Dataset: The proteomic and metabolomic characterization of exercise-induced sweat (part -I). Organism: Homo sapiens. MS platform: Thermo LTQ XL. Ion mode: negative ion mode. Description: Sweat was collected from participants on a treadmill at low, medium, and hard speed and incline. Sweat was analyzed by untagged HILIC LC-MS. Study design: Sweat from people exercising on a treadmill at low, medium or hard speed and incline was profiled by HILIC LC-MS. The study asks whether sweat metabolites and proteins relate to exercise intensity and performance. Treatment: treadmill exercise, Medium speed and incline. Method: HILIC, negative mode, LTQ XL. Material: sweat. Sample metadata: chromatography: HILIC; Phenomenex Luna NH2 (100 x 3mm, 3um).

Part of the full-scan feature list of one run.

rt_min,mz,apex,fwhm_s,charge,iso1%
0.10,186.808,3.5e4,2,-,-
0.15,129.056,2.5e4,2,-,-
0.20,100.961,3.2e4,8,-,-
0.22,193.054,2.9e4,4,-,-
0.32,128.960,4.2e4,10,-,-
0.36,186.815,3.4e4,2,-,-
0.39,186.807,2.7e4,3,-,-
0.42,186.800,3.0e4,3,-,-
0.45,129.056,3.9e4,7,-,-
0.48,186.793,2.3e4,2,-,-
0.48,137.010,2.4e4,2,-,-
0.49,129.056,2.4e4,4,-,-
0.51,193.055,2.8e4,2,-,-
0.54,257.070,4.6e4,8,-,-
0.54,188.987,7.2e4,2,-,-
0.55,309.175,5.6e4,1,-,-
0.56,265.149,6.1e5,2,1,12
0.56,279.165,3.2e4,1,-,-
0.57,187.042,2.0e6,2,1,7
0.57,186.046,5.0e5,2,-,-
0.60,325.184,1.1e5,1,-,-
0.60,186.808,3.3e4,1,-,-
0.61,311.169,1.7e5,2,-,-
0.61,297.153,9.1e4,2,-,-
0.62,126.906,3.0e5,3,-,-
0.62,172.911,5.5e4,3,-,-
0.62,391.235,8.5e4,2,-,-
0.62,257.070,4.0e4,6,-,-
0.63,184.073,1.4e5,1,-,-
0.63,335.171,4.8e4,1,-,-
0.63,128.960,2.1e4,2,-,-
0.64,112.986,2.2e6,2,1,2
0.64,158.992,1.1e5,2,-,-
0.64,226.978,5.3e4,1,-,-
0.65,227.129,7.1e4,1,-,-
0.65,187.098,8.0e4,1,-,-
0.66,211.062,3.0e5,1,-,-
0.66,110.976,2.4e5,3,-,-
0.66,186.797,3.2e4,1,-,-
0.67,137.025,2.8e4,2,-,-
0.67,267.120,1.5e5,3,-,-
0.67,115.004,6.3e4,3,-,-
0.68,107.994,4.7e4,3,-,-
0.68,195.954,3.0e4,1,-,-
0.68,146.966,1.4e5,3,-,-
0.68,124.985,4.9e4,2,-,-
0.69,165.020,1.9e5,3,-,-
0.70,121.030,3.3e4,3,-,-
0.71,128.960,2.9e4,3,-,-
0.73,240.101,1.3e5,2,-,-
0.73,133.992,5.8e4,2,-,-
0.74,204.125,3.8e5,6,1,8
0.74,250.130,2.7e5,6,-,-
0.78,117.020,3.5e4,1,-,-
0.78,216.962,2.0e5,2,-,-
0.78,218.960,1.9e5,2,-,-
0.78,143.035,1.6e5,3,-,-
0.78,272.944,7.3e4,4,-,-
0.78,270.946,6.2e4,4,-,-
0.79,145.051,1.3e5,2,-,-
0.79,137.036,1.7e6,3,1,6
0.79,295.058,4.9e4,2,-,-
0.80,226.997,5.3e4,6,-,-
0.80,126.923,6.5e5,3,-,-
0.81,124.925,6.3e5,3,-,-
0.81,173.010,4.4e4,2,-,-
0.81,113.025,1.8e6,5,-,-
0.81,186.806,4.0e4,2,-,-
0.82,157.015,3.0e6,5,1,7
0.82,137.025,5.6e4,4,-,-
0.82,191.074,4.9e4,3,-,-
0.82,131.072,3.4e4,3,-,-
0.82,112.017,8.6e4,4,-,-
0.82,114.028,1.1e5,3,-,-
0.83,137.047,3.5e5,4,-,-
0.83,100.961,7.5e4,11,-,-
0.85,103.004,2.9e5,4,-,-
0.85,189.057,9.1e4,1,-,-
0.86,130.060,4.2e4,6,-,-
0.87,131.036,7.6e5,2,1,7
0.87,144.993,2.6e4,2,-,-
0.87,129.056,6.0e5,7,-,-
0.88,117.056,5.9e5,2,-,-
0.88,257.070,1.0e5,5,-,-
0.89,135.031,7.7e4,4,-,-
0.89,193.054,5.2e4,6,-,-
0.89,163.062,3.7e4,2,-,-
0.89,247.042,2.9e4,2,-,-
0.90,106.042,2.9e5,5,-,-
0.90,186.795,3.5e4,2,-,-
0.91,115.041,9.2e5,3,-,-
0.91,209.067,8.6e4,4,-,-
0.91,171.067,6.1e4,3,-,-
0.91,186.812,3.3e4,1,-,-
0.92,199.038,3.8e4,4,-,-
0.93,117.020,4.6e6,2,1,5
0.94,147.031,5.5e4,3,-,-
0.94,211.061,3.5e4,1,-,-
0.95,186.799,3.4e4,3,-,-
0.96,189.058,5.0e4,3,-,-
0.97,157.037,3.0e4,3,-,-
1.01,103.041,1.9e5,4,-,-
1.01,137.010,2.6e4,3,-,-
1.03,147.067,2.3e4,1,-,-
1.04,202.109,8.8e4,5,-,-
1.04,189.057,2.8e4,4,-,-
1.06,151.027,3.6e4,2,-,-
1.09,257.071,4.1e4,3,-,-
1.10,205.024,6.8e4,2,-,-
1.13,137.036,9.8e6,4,1,6
1.13,183.042,1.1e6,4,1,7
1.14,173.013,4.3e5,4,-,-
1.15,187.043,1.7e6,3,1,7
1.15,186.046,4.1e5,3,-,-
1.16,175.010,1.6e5,3,-,-
1.16,215.034,7.5e4,2,-,-
1.16,188.093,2.3e5,2,-,-
1.17,133.015,8.8e4,3,-,-
1.17,221.013,1.9e5,2,-,-
1.17,228.072,8.0e4,2,-,-
1.18,197.809,3.0e5,3,-,-
1.19,227.068,8.5e5,4,-,-
1.20,135.031,1.3e7,5,1,4
1.20,195.812,2.4e5,2,-,-
1.20,179.057,6.8e6,3,1,6
1.21,187.043,2.1e6,1,1,7
1.21,186.046,5.5e5,1,-,-
1.22,125.002,3.6e6,9,-,-
1.22,126.999,1.1e6,11,-,-
1.26,186.786,5.1e4,2,-,-
1.28,256.060,1.2e5,5,-,-
1.28,126.005,1.2e5,2,-,-
1.28,186.801,5.1e4,1,-,-
1.29,133.015,1.5e5,5,-,-
1.36,217.030,9.7e4,5,-,-
1.36,215.033,3.5e5,5,-,-
1.36,173.013,2.5e5,9,-,-
1.36,117.020,1.1e5,2,-,-
1.36,175.010,7.7e4,5,-,-
1.37,301.983,5.3e4,4,-,-
1.37,108.920,4.4e4,5,-,-
1.37,127.944,3.6e4,3,-,-
1.37,197.974,3.5e4,2,-,-
1.37,125.947,9.8e4,5,-,-
1.37,123.950,8.4e4,5,-,-
1.37,195.977,6.4e4,7,-,-
1.37,193.979,5.9e4,6,-,-
1.37,303.981,3.3e4,2,-,-
1.38,354.986,4.0e4,3,-,-
1.38,106.923,3.8e4,4,-,-
1.38,142.973,3.7e5,5,-,-
1.38,144.970,1.2e5,4,-,-
1.38,128.978,3.2e4,2,-,-
1.38,409.986,4.2e4,1,-,-
1.40,140.976,3.8e5,5,-,-
1.40,164.013,4.9e4,4,-,-
1.40,126.981,6.7e4,4,-,-
1.40,186.806,4.2e4,1,-,-
1.42,128.036,2.6e5,5,-,-
1.43,225.062,4.6e4,5,-,-
1.44,241.120,1.3e5,2,-,-
1.44,277.097,5.3e4,2,-,-
1.44,187.042,4.4e5,5,-,-
1.44,186.046,1.2e5,4,-,-
1.44,231.032,5.8e4,4,-,-
1.44,136.034,4.8e4,4,-,-
1.44,115.004,3.6e4,2,-,-
1.44,133.015,5.7e5,6,-,-
1.47,183.041,9.4e4,6,-,-
1.50,160.062,9.6e4,3,-,-
1.53,129.056,3.0e4,3,-,-
1.54,136.034,3.1e4,6,-,-
1.56,100.961,3.3e4,1,-,-
1.58,117.020,3.1e4,1,-,-
1.59,263.081,5.9e4,4,-,-
1.61,227.104,2.3e5,4,-,-
1.64,186.820,3.5e4,3,-,-
1.68,247.042,4.0e4,4,-,-
1.69,186.807,3.5e4,6,-,-
1.72,157.015,3.6e4,4,-,-
1.73,100.961,3.9e4,5,-,-
1.74,175.025,4.9e5,3,1,7
1.75,128.960,3.1e4,3,-,-
1.79,129.056,3.2e4,9,-,-
1.79,100.961,3.8e4,3,-,-
1.81,247.042,4.1e4,3,-,-
1.84,190.072,3.6e4,2,-,-
1.84,100.961,3.2e4,1,-,-
1.86,128.960,3.2e4,2,-,-
1.86,247.042,3.2e4,3,-,-
1.95,100.961,4.6e4,8,-,-
1.95,128.960,3.2e4,4,-,-
2.00,145.015,1.1e5,3,-,-
2.03,129.056,2.8e4,4,-,-
2.05,105.020,8.1e4,5,-,-
2.08,128.960,3.4e4,3,-,-
2.16,129.056,3.4e4,7,-,-
2.18,186.815,4.0e4,2,-,-
2.21,124.008,1.4e5,6,-,-
2.21,129.056,3.0e4,2,-,-
